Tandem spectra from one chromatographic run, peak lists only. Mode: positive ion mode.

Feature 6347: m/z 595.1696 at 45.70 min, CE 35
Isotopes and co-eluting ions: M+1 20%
286.200|2; 301.159|100; 419.379|4; 433.281|5
463.157|42

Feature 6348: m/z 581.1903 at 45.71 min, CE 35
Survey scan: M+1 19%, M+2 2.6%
197.091|2; 215.078|2; 243.096|100; 261.112|2
271.180|3; 287.125|4; 405.239|27; 419.272|8
449.263|4; 562.605|4; 563.291|9

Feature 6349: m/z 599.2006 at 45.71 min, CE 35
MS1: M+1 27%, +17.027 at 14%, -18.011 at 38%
299.059|10; 323.137|11; 371.336|14; 395.229|20
419.500|18; 436.736|15; 471.491|19; 484.150|11
535.246|11; 556.595|14; 568.050|11; 581.245|30
582.424|100; 583.708|14

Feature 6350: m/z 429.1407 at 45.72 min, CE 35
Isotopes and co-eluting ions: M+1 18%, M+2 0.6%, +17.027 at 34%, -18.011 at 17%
177.074|15; 205.020|53; 252.995|12; 332.258|13
356.186|29; 367.198|13; 370.140|16; 371.872|15
385.228|69; 393.018|78; 402.289|30; 411.144|100
412.114|33; 414.427|13

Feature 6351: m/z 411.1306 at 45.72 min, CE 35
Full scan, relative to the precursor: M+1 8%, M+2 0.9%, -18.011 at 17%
199.135|8; 205.180|6; 216.901|6; 270.785|5
323.202|5; 331.400|5; 349.404|5; 365.328|8
374.954|8; 380.348|6; 388.805|9; 392.246|100
393.303|67; 401.732|8

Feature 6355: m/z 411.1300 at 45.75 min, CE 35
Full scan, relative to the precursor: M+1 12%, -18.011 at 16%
202.965|11; 261.305|9; 271.131|16; 308.672|10
318.007|10; 322.220|8; 325.395|11; 351.383|21
375.221|24; 392.321|91; 393.365|100; 394.445|10
396.284|14; 401.234|19

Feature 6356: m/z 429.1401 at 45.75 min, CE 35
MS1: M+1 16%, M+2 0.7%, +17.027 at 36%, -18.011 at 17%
261.033|18; 310.385|39; 356.136|100; 368.251|23
368.870|21; 383.942|22; 385.146|31; 392.935|64
393.768|36; 399.485|25; 402.473|17; 403.098|16
411.229|79; 412.340|100

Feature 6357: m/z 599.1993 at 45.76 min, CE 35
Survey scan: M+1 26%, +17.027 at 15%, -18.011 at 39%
351.116|7; 352.282|7; 424.377|20; 436.428|27
438.062|17; 471.299|17; 507.264|9; 511.464|11
564.380|10; 569.278|8; 580.691|20; 581.598|40
582.367|100; 583.461|20

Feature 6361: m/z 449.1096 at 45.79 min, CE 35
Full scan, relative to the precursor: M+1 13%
287.068|100; 431.307|9

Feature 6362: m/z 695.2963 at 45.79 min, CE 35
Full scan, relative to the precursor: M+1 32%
475.275|16; 519.299|62; 520.353|23; 538.288|60
539.319|14; 645.167|10; 651.299|26; 652.171|14
659.238|100; 660.317|55; 663.227|18; 664.339|13
677.275|66; 678.379|34

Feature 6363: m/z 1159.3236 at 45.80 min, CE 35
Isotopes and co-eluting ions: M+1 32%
748.922|60; 826.463|71; 911.171|29; 921.444|32
945.820|29; 947.284|34; 996.245|100; 1001.456|42
1008.668|54; 1093.493|38; 1124.400|29; 1140.247|48

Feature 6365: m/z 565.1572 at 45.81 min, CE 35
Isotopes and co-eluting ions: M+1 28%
271.100|100; 403.187|4; 433.078|43

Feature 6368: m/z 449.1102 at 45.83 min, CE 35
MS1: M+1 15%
287.134|100; 431.189|5

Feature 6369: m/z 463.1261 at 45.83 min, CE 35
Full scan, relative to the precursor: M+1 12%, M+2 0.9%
301.106|100

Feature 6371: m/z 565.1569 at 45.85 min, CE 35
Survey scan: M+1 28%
271.082|100; 403.171|3; 433.087|44

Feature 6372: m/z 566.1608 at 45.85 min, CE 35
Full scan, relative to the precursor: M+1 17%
271.127|100; 403.190|4; 433.124|54

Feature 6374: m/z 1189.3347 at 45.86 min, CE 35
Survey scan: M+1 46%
1005.218|62; 1023.377|100

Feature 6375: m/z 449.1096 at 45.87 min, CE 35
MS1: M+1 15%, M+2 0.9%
287.155|100; 431.348|4

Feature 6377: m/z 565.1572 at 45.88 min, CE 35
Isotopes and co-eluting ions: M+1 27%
271.100|100; 403.226|4; 433.106|44

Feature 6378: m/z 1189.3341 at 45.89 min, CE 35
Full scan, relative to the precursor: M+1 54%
941.128|100; 983.141|45; 996.481|69; 1153.190|37

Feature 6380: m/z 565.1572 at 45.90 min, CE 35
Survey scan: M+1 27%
271.091|100; 403.166|4; 433.123|51

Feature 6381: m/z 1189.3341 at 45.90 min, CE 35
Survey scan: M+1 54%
355.302|50; 733.189|28; 846.515|38; 880.395|23
895.572|23; 904.147|23; 940.288|30; 1009.479|33
1015.038|45; 1039.506|100; 1069.630|25; 1078.567|30

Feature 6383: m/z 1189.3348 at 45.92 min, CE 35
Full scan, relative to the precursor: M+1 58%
906.510|61; 1110.490|100; 1171.622|61

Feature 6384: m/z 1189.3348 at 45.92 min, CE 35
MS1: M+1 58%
651.994|100; 798.254|70; 905.300|85; 1105.364|77
1153.572|77

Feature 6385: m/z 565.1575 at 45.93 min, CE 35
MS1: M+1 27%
271.109|100; 272.207|2; 403.208|5; 433.096|51

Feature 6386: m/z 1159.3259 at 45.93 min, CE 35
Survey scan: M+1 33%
815.138|39; 873.419|27; 896.552|25; 910.457|25
1009.264|100; 1109.699|56; 1122.751|32; 1141.111|22

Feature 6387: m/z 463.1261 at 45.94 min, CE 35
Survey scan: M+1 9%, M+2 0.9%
301.103|100; 445.371|3

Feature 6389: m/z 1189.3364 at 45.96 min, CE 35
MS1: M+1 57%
581.529|36; 609.230|40; 713.550|100; 835.332|52
898.630|37; 994.502|28; 1145.916|34

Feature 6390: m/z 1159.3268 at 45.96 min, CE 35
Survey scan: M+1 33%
606.438|42; 678.137|53; 763.302|30; 834.663|45
835.380|41; 984.377|53; 996.471|100; 1042.641|38
1140.458|45

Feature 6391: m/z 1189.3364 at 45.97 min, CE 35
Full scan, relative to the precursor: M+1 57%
595.555|29; 843.382|54; 908.444|39; 949.021|46
1014.095|33; 1015.510|100; 1027.507|26; 1114.953|55
1172.903|60

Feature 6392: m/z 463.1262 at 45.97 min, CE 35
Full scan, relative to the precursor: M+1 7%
301.105|100; 445.229|3

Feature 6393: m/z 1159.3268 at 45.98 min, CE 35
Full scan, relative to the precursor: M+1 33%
648.414|48; 708.796|59; 808.164|47; 814.516|100
935.489|46; 983.131|37; 998.575|69; 1075.645|83
1141.231|37

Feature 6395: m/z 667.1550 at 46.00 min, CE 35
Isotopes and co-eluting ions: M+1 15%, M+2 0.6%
287.109|100; 535.190|67; 648.318|4; 649.278|3

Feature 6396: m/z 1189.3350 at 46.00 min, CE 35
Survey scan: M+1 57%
371.425|14; 830.239|26; 925.819|33; 955.405|25
1058.200|28; 1063.075|39; 1088.334|52; 1140.568|48
1146.590|48; 1158.743|36; 1170.027|100; 1170.713|44
1173.183|36

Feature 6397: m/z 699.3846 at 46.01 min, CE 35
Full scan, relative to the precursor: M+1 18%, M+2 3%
275.294|16; 317.138|31; 319.247|64; 519.144|19
522.450|20; 523.440|48; 530.809|17; 536.526|64
537.344|28; 567.255|89; 677.170|16; 680.416|28
681.273|100; 690.135|22

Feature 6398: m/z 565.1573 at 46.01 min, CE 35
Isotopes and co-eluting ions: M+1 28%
271.093|77; 272.091|100; 273.183|5; 403.166|2
404.183|7; 433.268|25; 434.135|69; 435.243|5

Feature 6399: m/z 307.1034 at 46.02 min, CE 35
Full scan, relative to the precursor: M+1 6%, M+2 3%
126.964|3; 144.992|7; 162.882|18; 163.944|3
186.853|7; 191.084|5; 205.096|56; 253.319|3
261.067|5; 263.098|3; 271.173|13; 279.149|7
289.202|100; 292.261|9

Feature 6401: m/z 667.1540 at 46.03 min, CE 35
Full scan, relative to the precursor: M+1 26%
287.083|100; 535.135|79; 649.342|3

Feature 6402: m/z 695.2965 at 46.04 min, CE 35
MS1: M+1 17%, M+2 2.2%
271.160|19; 480.369|32; 513.286|14; 514.395|31
519.348|23; 538.188|48; 563.279|16; 619.216|23
651.423|19; 659.327|100; 663.273|28; 667.326|13
676.230|87; 677.273|96

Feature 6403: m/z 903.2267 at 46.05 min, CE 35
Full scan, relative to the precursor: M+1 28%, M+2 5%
317.255|29; 359.201|27; 401.237|22; 407.659|23
471.099|17; 474.372|26; 565.237|78; 655.034|73
768.632|19; 781.461|18; 812.601|28; 866.627|26
884.246|38; 885.214|100

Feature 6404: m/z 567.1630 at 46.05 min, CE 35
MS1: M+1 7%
271.094|79; 272.103|100; 273.181|5; 403.229|2
404.158|7; 433.223|24; 434.147|72; 435.206|5

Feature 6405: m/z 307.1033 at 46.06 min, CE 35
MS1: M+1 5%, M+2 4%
126.998|8; 145.003|15; 149.106|5; 163.047|11
164.045|6; 170.971|4; 187.022|5; 205.008|32
243.112|6; 271.265|8; 279.179|4; 289.187|100
292.186|10; 293.918|5

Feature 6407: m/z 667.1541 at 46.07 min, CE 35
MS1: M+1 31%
287.109|100; 535.111|79

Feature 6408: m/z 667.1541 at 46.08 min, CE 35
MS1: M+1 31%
287.158|100; 288.202|4; 535.154|92; 536.234|5

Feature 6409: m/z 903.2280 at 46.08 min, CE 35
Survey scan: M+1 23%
317.244|29; 359.200|39; 409.247|25; 551.328|25
565.209|100; 655.431|48; 678.842|18; 727.302|31
779.046|16; 799.074|19; 848.896|16; 858.016|17
884.315|30; 885.256|80

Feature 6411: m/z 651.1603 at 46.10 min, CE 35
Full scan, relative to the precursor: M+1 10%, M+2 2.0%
271.080|100; 403.256|4; 433.208|6; 475.249|4
519.177|76; 565.152|8; 632.299|8; 633.342|9

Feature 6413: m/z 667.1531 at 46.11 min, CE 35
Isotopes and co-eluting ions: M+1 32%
287.128|100; 288.206|3; 535.113|92; 536.160|5

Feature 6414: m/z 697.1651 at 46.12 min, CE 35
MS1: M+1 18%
302.177|6; 317.115|100; 449.148|2; 479.185|4
521.246|4; 565.106|39; 611.177|12; 653.264|2
679.300|3

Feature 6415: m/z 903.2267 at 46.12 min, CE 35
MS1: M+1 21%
529.480|17; 565.313|39; 589.208|12; 607.013|15
619.345|12; 647.672|12; 669.409|11; 727.533|21
740.573|24; 852.808|15; 857.846|12; 866.611|11
877.941|12; 885.044|100

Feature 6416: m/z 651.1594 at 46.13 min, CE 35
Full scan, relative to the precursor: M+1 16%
271.073|100; 403.239|2; 433.234|3; 475.263|5
519.207|71; 565.187|7; 632.303|9; 633.350|6

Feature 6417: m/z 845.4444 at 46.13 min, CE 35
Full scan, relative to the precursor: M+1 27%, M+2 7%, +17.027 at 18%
286.033|10; 301.133|8; 475.061|19; 520.788|9
672.745|11; 683.287|17; 711.840|24; 713.426|32
786.365|29; 799.270|12; 801.271|100; 809.239|18
823.790|27; 827.542|35

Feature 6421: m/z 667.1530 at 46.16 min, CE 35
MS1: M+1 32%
287.133|100; 288.205|3; 535.170|90; 536.134|3

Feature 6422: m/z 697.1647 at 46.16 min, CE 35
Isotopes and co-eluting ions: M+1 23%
302.094|6; 317.129|100; 479.111|5; 521.282|4
565.174|38; 611.181|10; 653.332|2; 679.199|2

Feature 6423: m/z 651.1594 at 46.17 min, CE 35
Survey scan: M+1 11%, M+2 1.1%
271.164|100; 433.194|6; 475.210|6; 519.179|67
565.177|6; 614.321|2; 632.202|8; 633.263|9

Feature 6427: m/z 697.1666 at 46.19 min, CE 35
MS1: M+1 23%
302.115|6; 317.114|100; 479.198|4; 521.232|5
565.128|37; 611.185|10; 653.161|3; 679.130|2

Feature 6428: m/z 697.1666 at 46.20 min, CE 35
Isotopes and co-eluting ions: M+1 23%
302.124|7; 317.130|100; 318.198|13; 479.116|4
521.176|5; 565.140|37; 566.120|8; 611.161|12
612.224|2; 653.164|3; 679.157|2

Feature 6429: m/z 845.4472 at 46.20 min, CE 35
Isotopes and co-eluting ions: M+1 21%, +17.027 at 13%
406.360|20; 551.207|51; 575.898|17; 665.449|19
669.799|23; 697.235|17; 699.457|18; 723.432|24
728.741|34; 763.683|17; 782.709|41; 800.445|19
801.404|100; 827.444|58

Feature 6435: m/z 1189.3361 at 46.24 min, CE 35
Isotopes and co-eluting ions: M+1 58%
594.155|49; 624.232|62; 660.426|44; 782.590|62
897.159|44; 1029.644|74; 1159.853|100; 1172.047|62

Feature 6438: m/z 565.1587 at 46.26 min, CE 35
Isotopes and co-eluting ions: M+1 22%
271.086|100; 403.262|4; 433.112|48

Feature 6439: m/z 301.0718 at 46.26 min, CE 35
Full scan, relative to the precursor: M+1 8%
286.095|100; 287.098|3

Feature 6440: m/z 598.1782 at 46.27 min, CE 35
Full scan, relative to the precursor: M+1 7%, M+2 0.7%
301.065|55; 302.109|100; 303.084|70; 304.190|64
434.098|4; 435.269|3; 436.236|7; 446.887|3
463.078|5; 464.156|22; 465.352|48; 466.175|54
580.467|2

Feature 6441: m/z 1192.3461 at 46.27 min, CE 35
595.965|31; 1102.455|43; 1121.556|100; 1146.099|50

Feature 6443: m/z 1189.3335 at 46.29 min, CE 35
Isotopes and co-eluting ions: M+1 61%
490.436|64; 921.142|78; 1037.977|100

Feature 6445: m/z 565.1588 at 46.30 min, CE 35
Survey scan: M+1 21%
271.071|100; 403.141|4; 433.123|47

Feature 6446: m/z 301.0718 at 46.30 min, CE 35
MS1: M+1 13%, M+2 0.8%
286.075|100; 287.200|3

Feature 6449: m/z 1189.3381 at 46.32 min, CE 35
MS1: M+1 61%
718.525|74; 980.245|67; 1078.741|100; 1101.659|80
1144.354|94

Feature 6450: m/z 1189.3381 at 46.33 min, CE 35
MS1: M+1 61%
463.192|37; 595.292|40; 989.697|37; 1007.430|32
1088.300|100; 1099.534|48; 1104.630|29; 1123.197|79
1155.480|51; 1171.727|46

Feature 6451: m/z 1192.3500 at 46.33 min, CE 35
770.557|53; 893.092|73; 1146.458|59; 1160.481|100

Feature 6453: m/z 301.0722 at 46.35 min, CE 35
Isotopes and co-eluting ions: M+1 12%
286.055|100; 287.150|2

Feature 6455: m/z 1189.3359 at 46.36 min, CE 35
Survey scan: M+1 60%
871.821|80; 1129.902|100

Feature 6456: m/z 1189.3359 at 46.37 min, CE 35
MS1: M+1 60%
479.136|68; 853.516|86; 921.096|50; 1027.557|71
1073.811|100; 1089.224|93; 1171.733|64

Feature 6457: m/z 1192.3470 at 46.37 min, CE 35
884.550|100; 1008.573|100; 1015.642|64

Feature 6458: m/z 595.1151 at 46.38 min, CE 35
286.208|2; 301.130|100; 433.227|3; 463.084|36

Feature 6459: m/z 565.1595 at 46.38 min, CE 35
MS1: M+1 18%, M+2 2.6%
271.103|100; 272.124|22; 403.188|5; 433.105|54
434.181|19

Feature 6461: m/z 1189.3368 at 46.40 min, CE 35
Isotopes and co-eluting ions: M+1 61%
595.101|100; 774.301|56; 1141.509|45; 1146.312|45

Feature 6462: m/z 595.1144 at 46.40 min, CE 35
286.151|2; 301.114|100; 433.287|3; 463.154|36

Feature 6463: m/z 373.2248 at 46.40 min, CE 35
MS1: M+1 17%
118.976|8; 133.132|3; 135.116|13; 174.982|11
193.125|25; 211.096|100; 355.115|13

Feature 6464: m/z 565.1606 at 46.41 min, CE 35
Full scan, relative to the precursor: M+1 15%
271.061|100; 272.150|28; 403.151|6; 404.183|2
433.117|55; 434.095|18

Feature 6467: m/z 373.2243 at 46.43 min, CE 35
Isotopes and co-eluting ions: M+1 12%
119.003|8; 135.104|13; 175.113|15; 193.097|29
211.077|100; 317.332|2; 355.145|7

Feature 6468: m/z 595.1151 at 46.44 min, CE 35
286.220|2; 301.156|100; 433.226|3; 463.104|35

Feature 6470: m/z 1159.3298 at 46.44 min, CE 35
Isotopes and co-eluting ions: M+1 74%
583.997|48; 685.543|59; 705.027|54; 732.085|90
778.496|64; 807.019|43; 994.727|59; 1140.659|100

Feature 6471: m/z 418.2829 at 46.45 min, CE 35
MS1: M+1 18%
167.069|8; 188.081|8; 211.023|28; 238.176|17
298.189|10; 358.114|8; 373.087|100; 374.303|9
390.131|25; 398.289|8; 400.241|9; 401.111|11
402.439|11; 404.421|12

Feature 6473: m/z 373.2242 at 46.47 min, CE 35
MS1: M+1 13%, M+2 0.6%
119.004|9; 135.006|14; 154.125|2; 175.147|15
193.150|25; 211.100|100; 355.011|4

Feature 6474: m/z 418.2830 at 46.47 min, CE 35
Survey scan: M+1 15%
283.160|8; 331.310|11; 333.063|17; 353.701|10
355.433|13; 364.334|19; 373.068|100; 390.434|11
404.379|14; 409.134|12

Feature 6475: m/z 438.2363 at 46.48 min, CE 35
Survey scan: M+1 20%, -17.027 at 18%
293.252|23; 355.385|58; 357.283|52; 362.800|55
396.346|45; 397.439|30; 420.349|100; 423.191|28

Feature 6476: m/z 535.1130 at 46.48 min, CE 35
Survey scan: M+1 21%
287.093|100; 449.113|25; 491.226|4; 517.180|4

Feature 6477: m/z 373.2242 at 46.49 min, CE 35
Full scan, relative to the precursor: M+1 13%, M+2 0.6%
119.023|9; 119.996|9; 135.002|11; 136.062|16
188.982|9; 193.042|18; 194.080|23; 211.186|71
212.172|100; 217.100|10; 303.183|6; 338.833|8
356.151|33; 356.816|9

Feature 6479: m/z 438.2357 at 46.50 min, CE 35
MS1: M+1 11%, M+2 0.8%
159.167|14; 260.091|10; 269.959|14; 288.912|37
309.039|20; 315.048|13; 355.256|40; 395.281|100
406.889|13; 420.363|46; 421.315|25; 422.978|16
424.238|15; 428.957|11

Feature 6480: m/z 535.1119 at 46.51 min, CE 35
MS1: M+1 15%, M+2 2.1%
287.106|100; 449.107|23; 491.125|5; 517.256|3

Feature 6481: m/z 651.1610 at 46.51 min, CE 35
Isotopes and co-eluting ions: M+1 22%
271.055|100; 433.191|14; 519.206|38; 565.155|4
632.237|5; 633.334|3

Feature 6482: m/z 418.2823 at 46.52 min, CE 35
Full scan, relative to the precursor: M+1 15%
123.081|18; 136.129|18; 252.754|16; 301.260|19
305.171|18; 358.299|15; 369.108|15; 373.110|86
389.222|14; 390.209|32; 391.284|13; 400.192|100

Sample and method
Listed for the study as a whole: Petroselinum crispum, blank sample
Instrument: LTQ-FT (Thermo Fisher Scientific)
Sample: treatment: cultivation shelf grown, 34S labeled; organism: Petroselinum crispum; cultivar: Paramount
Study: LC-MS analysis of parsley
